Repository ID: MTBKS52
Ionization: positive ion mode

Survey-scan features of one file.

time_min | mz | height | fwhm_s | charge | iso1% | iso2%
1.49 | 125.024 | 5.4e1 | 4 | - | - | -
1.49 | 227.015 | 5.2e1 | 3 | - | - | -
1.50 | 673.178 | 6.5e1 | 3 | - | - | -
1.50 | 406.147 | 3.9e1 | 5 | - | - | -
1.50 | 293.578 | 3.2e1 | 3 | - | - | -
1.50 | 391.991 | 2.9e1 | 3 | - | - | -
1.50 | 568.133 | 2.3e1 | 3 | - | - | -
1.51 | 440.982 | 7.2e1 | 3 | - | - | -
1.51 | 215.016 | 6.5e1 | 3 | - | - | -
1.51 | 147.030 | 5.5e1 | 3 | - | - | -
1.51 | 230.992 | 5.5e1 | 4 | - | - | -
1.51 | 189.120 | 4.7e1 | 3 | - | - | -
1.51 | 175.025 | 4.3e1 | 3 | - | - | -
1.51 | 187.110 | 2.7e1 | 4 | - | - | -
1.51 | 385.092 | 1.2e1 | 6 | - | - | -
1.51 | 263.955 | 3.7e1 | 3 | - | - | -
1.53 | 335.942 | 3.4e1 | 4 | - | - | -
1.56 | 117.933 | 1.4e1 | 3 | - | - | -
1.56 | 112.961 | 1.2e1 | 13 | - | - | -
1.56 | 128.953 | 2.7e1 | 5 | - | - | -
1.57 | 256.126 | 4.2e1 | 4 | - | - | -
1.57 | 130.967 | 3.7e1 | 9 | - | - | -
1.57 | 153.041 | 2.2e1 | 5 | - | - | -
1.57 | 148.061 | 1.5e1 | 4 | - | - | -
1.58 | 158.962 | 5.7e1 | 4 | - | - | -
1.59 | 114.968 | 1.7e1 | 5 | - | - | -
1.60 | 130.050 | 5.5e1 | 5 | - | - | -
1.60 | 170.083 | 2.1e1 | 6 | - | - | -
1.62 | 117.939 | 1.3e1 | 3 | - | - | -
1.62 | 228.968 | 5.2e1 | 4 | - | - | -
1.63 | 143.956 | 1.6e1 | 5 | - | - | -
1.67 | 117.935 | 1.5e1 | 4 | - | - | -
1.68 | 158.961 | 6.0e1 | 7 | - | - | -
1.70 | 322.584 | 2.5e1 | 6 | - | - | -
1.70 | 186.960 | 1.7e1 | 3 | - | - | -
1.72 | 128.950 | 3.0e1 | 10 | - | - | -
1.72 | 139.010 | 1.9e1 | 6 | - | - | -
1.72 | 127.037 | 1.1e1 | 7 | - | - | -
1.74 | 104.105 | 1.2e1 | 5 | - | - | -
1.75 | 141.959 | 6.8e1 | 26 | - | - | -
1.77 | 145.931 | 1.8e1 | 6 | - | - | -
1.79 | 158.963 | 4.4e1 | 4 | - | - | -
1.79 | 143.959 | 2.3e1 | 9 | - | - | -
1.81 | 130.049 | 7.0e1 | 9 | - | - | -
1.81 | 696.083 | 1.4e1 | 7 | - | - | -
1.82 | 514.127 | 4.8e1 | 4 | - | - | -
1.83 | 145.926 | 1.7e1 | 5 | - | - | -
1.84 | 343.992 | 2.0e1 | 3 | - | - | -
1.88 | 147.044 | 7.0e1 | 2 | - | - | -
1.88 | 538.120 | 3.5e1 | 4 | - | - | -
1.88 | 360.999 | 1.7e1 | 3 | - | - | -
1.88 | 148.060 | 1.5e1 | 10 | - | - | -
1.89 | 123.044 | 4.9e1 | 2 | - | - | -
1.89 | 152.056 | 4.8e1 | 3 | - | - | -
1.89 | 269.159 | 3.5e1 | 3 | - | - | -
1.89 | 298.564 | 2.9e1 | 4 | - | - | -
1.89 | 290.982 | 2.2e1 | 5 | - | - | -
1.89 | 259.043 | 1.9e1 | 4 | - | - | -
1.89 | 287.984 | 1.4e1 | 4 | - | - | -
1.90 | 241.154 | 5.2e1 | 12 | - | - | -
1.92 | 128.951 | 3.6e1 | 7 | - | - | -
1.93 | 170.041 | 6.3e1 | 2 | - | - | -
1.93 | 159.028 | 2.7e1 | 5 | - | - | -
1.93 | 142.049 | 2.4e1 | 2 | - | - | -
1.93 | 130.053 | 1.8e1 | 2 | - | - | -
1.94 | 169.009 | 4.8e1 | 5 | - | - | -
1.95 | 169.013 | 4.6e1 | 5 | - | - | -
1.95 | 205.036 | 3.7e1 | 3 | - | - | -
1.96 | 462.251 | 2.5e1 | 4 | - | - | -
1.97 | 128.954 | 3.8e1 | 3 | - | - | -
1.98 | 121.064 | 3.1e1 | 2 | - | - | -
1.99 | 113.964 | 4.2e1 | 19 | - | - | -
2.01 | 128.950 | 3.4e1 | 5 | - | - | -
2.01 | 649.218 | 2.8e1 | 3 | - | - | -
2.01 | 112.960 | 1.7e1 | 5 | - | - | -
2.03 | 116.072 | 3.3e1 | 2 | - | - | -
2.06 | 241.156 | 2.5e1 | 2 | - | - | -
2.11 | 113.966 | 4.6e1 | 4 | - | - | -
2.13 | 241.154 | 2.2e1 | 2 | - | - | -
2.13 | 114.973 | 1.6e1 | 7 | - | - | -
2.14 | 143.958 | 1.5e1 | 3 | - | - | -
2.19 | 261.145 | 5.4e1 | 2 | - | - | -
2.20 | 117.940 | 1.2e1 | 3 | - | - | -
2.22 | 128.949 | 4.4e1 | 7 | - | - | -
2.22 | 268.102 | 1.8e1 | 4 | - | - | -
2.23 | 186.953 | 2.4e1 | 3 | - | - | -
2.24 | 141.958 | 5.4e1 | 29 | - | - | -
2.24 | 158.000 | 1.1e1 | 5 | - | - | -
2.27 | 203.142 | 3.3e1 | 4 | - | - | -
2.31 | 130.967 | 4.9e1 | 36 | - | - | -
2.32 | 128.953 | 4.3e1 | 19 | - | - | -
2.32 | 114.973 | 1.4e1 | 5 | - | - | -
2.38 | 145.932 | 1.9e1 | 4 | - | - | -
2.41 | 128.950 | 4.9e1 | 5 | - | - | -
2.43 | 305.121 | 4.7e1 | 3 | - | - | -
2.44 | 121.084 | 3.0e1 | 3 | - | - | -
2.44 | 111.020 | 1.7e1 | 3 | - | - | -
2.44 | 336.050 | 1.4e1 | 2 | - | - | -
2.48 | 141.958 | 3.8e1 | 5 | - | - | -
2.49 | 112.959 | 1.5e1 | 10 | - | - | -
2.49 | 114.072 | 1.3e1 | 3 | - | - | -
2.50 | 130.967 | 4.7e1 | 6 | - | - | -
2.50 | 186.952 | 2.1e1 | 5 | - | - | -
2.52 | 219.963 | 2.7e1 | 3 | - | - | -
2.56 | 157.997 | 1.1e1 | 4 | - | - | -
2.58 | 117.936 | 1.5e1 | 10 | - | - | -
2.60 | 130.966 | 5.1e1 | 16 | - | - | -
2.60 | 344.081 | 3.1e1 | 3 | - | - | -
2.60 | 186.958 | 2.7e1 | 3 | - | - | -
2.61 | 141.959 | 4.6e1 | 22 | - | - | -
2.62 | 368.102 | 4.2e1 | 4 | - | - | -
2.63 | 112.962 | 1.3e1 | 5 | - | - | -
2.65 | 145.928 | 1.3e1 | 3 | - | - | -
2.66 | 155.031 | 2.6e1 | 4 | - | - | -
2.66 | 137.019 | 1.8e1 | 2 | - | - | -
2.66 | 371.005 | 1.6e1 | 3 | - | - | -
2.67 | 128.952 | 5.0e1 | 18 | - | - | -
2.69 | 145.933 | 1.2e1 | 3 | - | - | -
2.70 | 100.509 | 1.2e1 | 9 | - | - | -
2.72 | 186.955 | 3.0e1 | 7 | - | - | -
2.73 | 173.123 | 1.3e1 | 4 | - | - | -
2.77 | 113.964 | 5.9e1 | 35 | - | - | -
2.77 | 404.144 | 2.9e1 | 4 | - | - | -
2.78 | 158.084 | 1.5e1 | 4 | - | - | -
2.78 | 115.967 | 1.3e1 | 6 | - | - | -
2.79 | 254.088 | 2.3e1 | 2 | - | - | -
2.79 | 117.938 | 1.4e1 | 8 | - | - | -
2.82 | 156.960 | 1.2e1 | 4 | - | - | -
2.83 | 112.961 | 1.4e1 | 6 | - | - | -
2.86 | 159.028 | 3.1e1 | 2 | - | - | -
2.86 | 254.084 | 2.3e1 | 3 | - | - | -
2.91 | 145.926 | 1.4e1 | 7 | - | - | -
2.92 | 363.167 | 1.8e1 | 3 | - | - | -
2.92 | 159.961 | 1.2e1 | 3 | - | - | -
2.93 | 186.958 | 3.0e1 | 7 | - | - | -
2.93 | 158.002 | 1.7e1 | 3 | - | - | -
2.94 | 342.217 | 2.9e1 | 4 | - | - | -
2.94 | 168.063 | 2.3e1 | 3 | - | - | -
2.95 | 115.962 | 1.3e1 | 16 | - | - | -
2.96 | 467.088 | 1.3e1 | 3 | - | - | -
2.99 | 112.959 | 1.5e1 | 5 | - | - | -
2.99 | 359.230 | 1.4e1 | 4 | - | - | -
3.03 | 128.952 | 5.0e1 | 26 | - | - | -
3.04 | 298.102 | 3.4e1 | 3 | - | - | -
3.06 | 186.959 | 3.2e1 | 4 | - | - | -
3.08 | 206.044 | 2.0e1 | 2 | - | - | -
3.09 | 231.171 | 4.7e1 | 4 | - | - | -
3.10 | 229.154 | 3.6e1 | 7 | - | - | -
3.10 | 114.972 | 1.6e1 | 5 | - | - | -
3.11 | 158.003 | 1.6e1 | 6 | - | - | -
3.12 | 145.936 | 1.4e1 | 4 | - | - | -
3.12 | 157.087 | 1.3e1 | 3 | - | - | -
3.13 | 141.959 | 4.7e1 | 21 | - | - | -
3.13 | 186.957 | 3.7e1 | 4 | - | - | -
3.18 | 130.967 | 5.7e1 | 22 | - | - | -
3.18 | 186.954 | 3.5e1 | 7 | - | - | -
3.19 | 113.964 | 6.3e1 | 33 | - | - | -
3.20 | 115.965 | 1.4e1 | 5 | - | - | -
3.23 | 353.084 | 4.5e1 | 3 | - | - | -
3.23 | 140.048 | 1.4e1 | 4 | - | - | -
3.24 | 484.049 | 1.6e1 | 3 | - | - | -
3.24 | 111.981 | 1.2e1 | 10 | - | - | -
3.26 | 562.249 | 6.3e1 | 3 | - | - | -
3.30 | 186.958 | 3.0e1 | 4 | - | - | -
3.31 | 145.930 | 1.9e1 | 14 | - | - | -
3.31 | 114.968 | 1.5e1 | 9 | - | - | -
3.31 | 277.120 | 2.2e1 | 3 | - | - | -
3.33 | 171.066 | 1.3e1 | 4 | - | - | -
3.34 | 111.020 | 3.1e1 | 9 | - | - | -
3.34 | 265.158 | 1.7e1 | 2 | - | - | -
3.35 | 130.968 | 5.9e1 | 4 | - | - | -
3.37 | 568.308 | 1.4e1 | 3 | - | - | -
3.38 | 599.167 | 6.8e1 | 5 | 1 | 51 | -
3.38 | 464.179 | 3.3e1 | 4 | - | - | -
3.38 | 111.985 | 1.6e1 | 4 | - | - | -
3.39 | 581.152 | 5.7e1 | 3 | - | - | -
3.39 | 141.956 | 4.1e1 | 5 | - | - | -
3.39 | 145.932 | 1.4e1 | 4 | - | - | -
3.44 | 186.955 | 3.5e1 | 6 | - | - | -
3.46 | 141.959 | 4.3e1 | 6 | - | - | -
3.48 | 117.942 | 1.4e1 | 8 | - | - | -
3.49 | 154.989 | 1.3e1 | 5 | - | - | -
3.52 | 130.966 | 6.2e1 | 23 | - | - | -
3.54 | 304.138 | 1.3e1 | 2 | - | - | -
3.55 | 141.959 | 3.8e1 | 4 | - | - | -
3.55 | 156.969 | 1.3e1 | 2 | - | - | -
3.56 | 128.949 | 4.6e1 | 3 | - | - | -
3.56 | 127.077 | 3.0e1 | 3 | - | - | -
3.56 | 744.212 | 1.3e1 | 3 | - | - | -
3.57 | 115.965 | 1.2e1 | 5 | - | - | -
3.58 | 112.015 | 1.3e1 | 15 | - | - | -
3.59 | 128.952 | 4.5e1 | 5 | - | - | -
3.59 | 377.172 | 1.4e1 | 5 | - | - | -
3.59 | 295.129 | 1.4e1 | 4 | - | - | -
3.60 | 603.127 | 7.0e1 | 4 | - | - | -
3.60 | 338.546 | 2.1e1 | 3 | - | - | -
3.61 | 608.106 | 6.9e1 | 3 | - | - | -
3.61 | 634.071 | 4.8e1 | 4 | - | - | -
3.61 | 680.067 | 3.7e1 | 4 | - | - | -
3.61 | 597.145 | 3.6e1 | 4 | - | - | -
3.61 | 925.141 | 1.3e1 | 2 | - | - | -
3.62 | 693.072 | 5.8e1 | 3 | - | - | -
3.63 | 584.938 | 1.4e1 | 4 | - | - | -
3.64 | 130.156 | 1.8e1 | 4 | - | - | -
3.65 | 177.055 | 6.1e1 | 3 | - | - | -
3.66 | 727.202 | 2.3e1 | 5 | - | - | -
3.68 | 565.143 | 3.5e1 | 4 | - | - | -
3.68 | 191.143 | 2.0e1 | 3 | - | - | -
3.69 | 611.146 | 1.7e1 | 2 | - | - | -
3.70 | 186.958 | 3.7e1 | 15 | - | - | -
3.70 | 158.007 | 1.4e1 | 11 | - | - | -
3.70 | 773.214 | 4.3e1 | 2 | - | - | -
3.71 | 114.968 | 1.6e1 | 7 | - | - | -
3.71 | 110.018 | 1.4e1 | 10 | - | - | -
3.72 | 743.199 | 6.3e1 | 2 | - | - | -
3.73 | 113.964 | 5.5e1 | 28 | - | - | -
3.73 | 128.949 | 5.0e1 | 8 | - | - | -
3.73 | 111.985 | 1.5e1 | 5 | - | - | -
3.75 | 141.957 | 4.2e1 | 17 | - | - | -
3.76 | 130.966 | 5.1e1 | 9 | - | - | -
3.76 | 637.142 | 1.1e1 | 5 | - | - | -
3.77 | 408.175 | 1.9e1 | 3 | - | - | -
3.77 | 245.185 | 1.7e1 | 4 | - | - | -
3.78 | 111.980 | 1.3e1 | 3 | - | - | -
3.78 | 115.972 | 1.1e1 | 4 | - | - | -
3.79 | 265.153 | 5.2e1 | 3 | - | - | -
3.79 | 675.092 | 3.4e1 | 3 | - | - | -
3.79 | 598.149 | 2.3e1 | 3 | - | - | -
3.80 | 599.141 | 1.2e1 | 5 | - | - | -
3.81 | 608.601 | 5.3e1 | 4 | 2 | 88 | -
3.81 | 607.104 | 2.3e1 | 4 | - | - | -
3.81 | 1213.203 | 1.8e1 | 5 | - | - | -
3.81 | 925.626 | 1.3e1 | 4 | - | - | -
3.81 | 616.100 | 1.3e1 | 4 | - | - | -
3.81 | 681.080 | 5.7e1 | 6 | - | - | -
3.81 | 338.547 | 3.5e1 | 6 | - | - | -
3.81 | 682.058 | 1.8e1 | 6 | - | - | -
3.81 | 158.002 | 1.3e1 | 7 | - | - | -
3.83 | 634.564 | 2.2e1 | 5 | - | - | -
3.85 | 111.015 | 2.3e1 | 4 | - | - | -
3.86 | 318.033 | 2.6e1 | 6 | - | - | -
3.87 | 600.620 | 2.2e1 | 3 | - | - | -
3.88 | 406.161 | 4.9e1 | 13 | - | - | -
3.88 | 1146.305 | 4.8e1 | 3 | - | - | -
3.89 | 111.985 | 1.4e1 | 3 | - | - | -
3.91 | 130.964 | 4.7e1 | 10 | - | - | -
3.91 | 115.964 | 1.7e1 | 16 | - | - | -
3.92 | 411.195 | 1.4e1 | 3 | - | - | -
3.92 | 209.154 | 5.5e1 | 2 | - | - | -
3.93 | 644.142 | 5.2e1 | 4 | - | - | -
3.93 | 1276.227 | 3.4e1 | 3 | - | - | -
3.93 | 159.962 | 1.4e1 | 4 | - | - | -
3.94 | 515.133 | 4.7e1 | 3 | - | - | -
3.94 | 545.029 | 3.3e1 | 4 | - | - | -
3.94 | 649.101 | 2.0e1 | 3 | - | - | -
3.94 | 169.981 | 1.4e1 | 6 | - | - | -
3.95 | 663.082 | 1.9e1 | 4 | - | - | -
3.96 | 186.958 | 2.8e1 | 9 | - | - | -
3.97 | 757.215 | 2.8e1 | 3 | - | - | -
3.98 | 128.948 | 4.1e1 | 4 | - | - | -
3.98 | 175.150 | 3.4e1 | 4 | - | - | -
3.98 | 291.175 | 2.2e1 | 3 | - | - | -
3.98 | 557.262 | 1.6e1 | 4 | - | - | -
4.01 | 596.163 | 6.1e1 | 5 | - | - | -
4.01 | 582.144 | 5.2e1 | 2 | - | - | -
4.01 | 145.935 | 1.4e1 | 6 | - | - | -
4.02 | 186.954 | 3.1e1 | 5 | - | - | -
4.02 | 111.982 | 1.8e1 | 5 | - | - | -
4.02 | 158.002 | 1.3e1 | 3 | - | - | -
4.02 | 143.959 | 1.2e1 | 3 | - | - | -
4.03 | 113.964 | 5.8e1 | 26 | - | - | -
4.03 | 130.968 | 5.5e1 | 23 | - | - | -
4.03 | 111.018 | 3.2e1 | 10 | - | - | -
4.03 | 613.148 | 2.0e1 | 4 | - | - | -
4.03 | 207.138 | 1.2e1 | 2 | - | - | -
4.03 | 580.130 | 1.1e1 | 3 | - | - | -
4.03 | 653.304 | 2.6e1 | 3 | - | - | -
4.04 | 612.141 | 2.2e1 | 3 | - | - | -
4.04 | 272.111 | 2.1e1 | 2 | - | - | -
4.05 | 667.070 | 3.1e1 | 4 | - | - | -
4.06 | 665.073 | 6.0e1 | 4 | - | - | -
4.06 | 1749.365 | 3.1e1 | 2 | - | - | -
4.06 | 620.077 | 2.6e1 | 4 | - | - | -
4.06 | 666.086 | 2.1e1 | 3 | - | - | -
4.07 | 664.071 | 6.9e1 | 4 | - | - | -
4.07 | 1151.276 | 6.7e1 | 5 | 1 | 57 | -
4.07 | 592.101 | 6.2e1 | 4 | - | - | -
4.07 | 310.033 | 2.3e1 | 4 | - | - | -
4.07 | 585.114 | 1.6e1 | 2 | - | - | -
4.07 | 529.101 | 1.6e1 | 3 | - | - | -
4.08 | 565.713 | 5.9e1 | 3 | - | - | -
4.08 | 787.226 | 3.8e1 | 4 | - | - | -
4.08 | 1295.197 | 3.2e1 | 3 | - | - | -
4.08 | 925.200 | 2.8e1 | 2 | - | - | -
4.08 | 597.127 | 1.3e1 | 3 | - | - | -
4.09 | 436.021 | 3.4e1 | 2 | - | - | -
4.09 | 569.375 | 2.1e1 | 5 | - | - | -
4.10 | 434.017 | 5.2e1 | 4 | - | - | -
4.10 | 581.156 | 3.6e1 | 4 | - | - | -
4.12 | 595.158 | 2.8e1 | 3 | - | - | -
4.12 | 581.147 | 2.6e1 | 8 | - | - | -
4.13 | 128.951 | 4.3e1 | 10 | - | - | -
4.14 | 151.040 | 4.2e1 | 3 | - | - | -
4.14 | 471.096 | 3.3e1 | 4 | - | - | -
4.14 | 481.092 | 2.4e1 | 3 | - | - | -
4.14 | 112.014 | 1.6e1 | 3 | - | - | -
4.15 | 805.163 | 2.1e1 | 4 | - | - | -
4.15 | 827.116 | 1.3e1 | 2 | - | - | -
4.15 | 610.261 | 1.1e1 | 4 | - | - | -
4.16 | 618.059 | 7.3e1 | 5 | - | - | -
4.16 | 1151.281 | 3.1e1 | 4 | - | - | -
4.16 | 564.914 | 2.9e1 | 3 | - | - | -
4.16 | 618.558 | 1.5e1 | 3 | - | - | -
4.16 | 331.548 | 1.5e1 | 5 | - | - | -
4.17 | 592.105 | 5.2e1 | 3 | 2 | 57 | -
4.17 | 1129.299 | 5.1e1 | 4 | - | - | -
4.17 | 619.062 | 5.1e1 | 3 | - | - | -
4.17 | 186.954 | 2.9e1 | 5 | - | - | -
4.18 | 667.084 | 1.3e1 | 5 | - | - | -
4.19 | 112.015 | 1.3e1 | 3 | - | - | -
4.20 | 128.954 | 4.7e1 | 3 | - | - | -
4.20 | 159.100 | 2.6e1 | 7 | - | - | -
4.20 | 594.147 | 2.0e1 | 4 | - | - | -
4.20 | 115.964 | 1.5e1 | 3 | - | - | -
4.20 | 145.930 | 1.1e1 | 7 | - | - | -
4.21 | 114.976 | 1.3e1 | 4 | - | - | -
4.22 | 577.160 | 2.1e1 | 3 | - | - | -
4.22 | 169.977 | 1.4e1 | 12 | - | - | -
4.22 | 177.053 | 1.4e1 | 4 | - | - | -
4.23 | 577.135 | 2.4e1 | 5 | - | - | -
4.24 | 758.243 | 1.1e1 | 4 | - | - | -
4.25 | 141.961 | 4.0e1 | 5 | - | - | -
4.26 | 111.019 | 3.3e1 | 13 | - | - | -
4.28 | 325.035 | 1.5e1 | 4 | - | - | -
4.29 | 434.119 | 5.8e1 | 3 | - | - | -
4.29 | 619.122 | 2.6e1 | 4 | - | - | -
4.29 | 326.041 | 1.3e1 | 3 | - | - | -
4.29 | 738.068 | 1.2e1 | 3 | - | - | -
4.30 | 1242.235 | 6.6e1 | 4 | 1 | 88 | 65
4.30 | 529.035 | 3.1e1 | 4 | - | - | -
4.30 | 536.228 | 1.7e1 | 3 | - | - | -
4.30 | 111.985 | 1.7e1 | 5 | - | - | -
4.30 | 612.174 | 1.1e1 | 4 | - | - | -
4.30 | 171.993 | 1.1e1 | 3 | - | - | -
4.33 | 112.015 | 1.9e1 | 19 | - | - | -
4.34 | 128.951 | 5.5e1 | 22 | - | - | -
4.34 | 338.085 | 2.4e1 | 3 | - | - | -
4.35 | 593.144 | 3.0e1 | 4 | - | - | -
4.35 | 114.974 | 1.2e1 | 10 | - | - | -
4.36 | 111.019 | 4.0e1 | 3 | - | - | -
4.36 | 581.158 | 1.3e1 | 5 | - | - | -
4.38 | 395.089 | 3.3e1 | 3 | - | - | -
4.39 | 105.033 | 5.7e1 | 3 | - | - | -
4.39 | 611.161 | 3.5e1 | 7 | - | - | -
4.39 | 612.147 | 1.4e1 | 5 | - | - | -
4.40 | 577.156 | 2.1e1 | 4 | - | - | -
4.40 | 202.086 | 1.7e1 | 4 | - | - | -
4.41 | 809.185 | 5.0e1 | 3 | - | - | -
4.41 | 177.054 | 1.6e1 | 3 | - | - | -
4.42 | 840.116 | 4.4e1 | 3 | - | - | -
4.42 | 464.123 | 3.4e1 | 3 | - | - | -
4.42 | 785.193 | 2.1e1 | 3 | - | - | -
4.43 | 1464.280 | 3.4e1 | 4 | - | - | -
4.43 | 219.105 | 3.2e1 | 4 | - | - | -
4.45 | 340.050 | 1.7e1 | 4 | - | - | -
4.46 | 593.152 | 1.9e1 | 3 | - | - | -
4.47 | 570.117 | 1.8e1 | 3 | - | - | -
4.47 | 110.015 | 1.4e1 | 7 | - | - | -
4.48 | 111.978 | 1.4e1 | 6 | - | - | -
4.48 | 159.962 | 1.1e1 | 4 | - | - | -
4.49 | 111.017 | 4.5e1 | 5 | - | - | -
4.49 | 736.737 | 1.8e1 | 4 | 3 | 151 | -
4.50 | 145.928 | 1.8e1 | 4 | - | - | -
4.51 | 801.221 | 4.4e1 | 4 | - | - | -
4.52 | 141.962 | 3.8e1 | 13 | - | - | -
4.52 | 653.134 | 3.6e1 | 3 | - | - | -
4.52 | 565.146 | 2.9e1 | 10 | - | - | -
4.53 | 682.135 | 2.2e1 | 4 | - | - | -
4.56 | 577.158 | 2.6e1 | 4 | 1 | 40 | -
4.57 | 186.956 | 3.8e1 | 11 | - | - | -
4.57 | 169.976 | 1.3e1 | 4 | - | - | -
4.58 | 111.983 | 2.0e1 | 6 | - | - | -
4.59 | 755.171 | 1.6e1 | 4 | - | - | -
4.61 | 342.218 | 2.0e1 | 5 | - | - | -
4.61 | 785.201 | 1.8e1 | 3 | - | - | -
4.62 | 115.966 | 1.8e1 | 7 | - | - | -
4.63 | 163.133 | 3.8e1 | 3 | - | - | -
4.63 | 363.138 | 2.3e1 | 4 | - | - | -
4.64 | 233.081 | 1.2e1 | 3 | - | - | -
4.65 | 670.168 | 3.3e1 | 5 | - | - | -
4.65 | 596.170 | 2.2e1 | 3 | - | - | -
4.67 | 609.176 | 3.7e1 | 8 | - | - | -
4.67 | 468.231 | 2.5e1 | 3 | - | - | -
4.69 | 147.044 | 7.2e1 | 3 | - | - | -
4.69 | 186.955 | 3.2e1 | 6 | - | - | -
4.69 | 165.054 | 2.0e1 | 3 | - | - | -
4.70 | 596.160 | 2.0e1 | 6 | - | - | -
4.70 | 115.965 | 1.4e1 | 10 | - | - | -
4.71 | 113.965 | 5.5e1 | 21 | - | - | -
4.74 | 182.974 | 1.3e1 | 5 | - | - | -
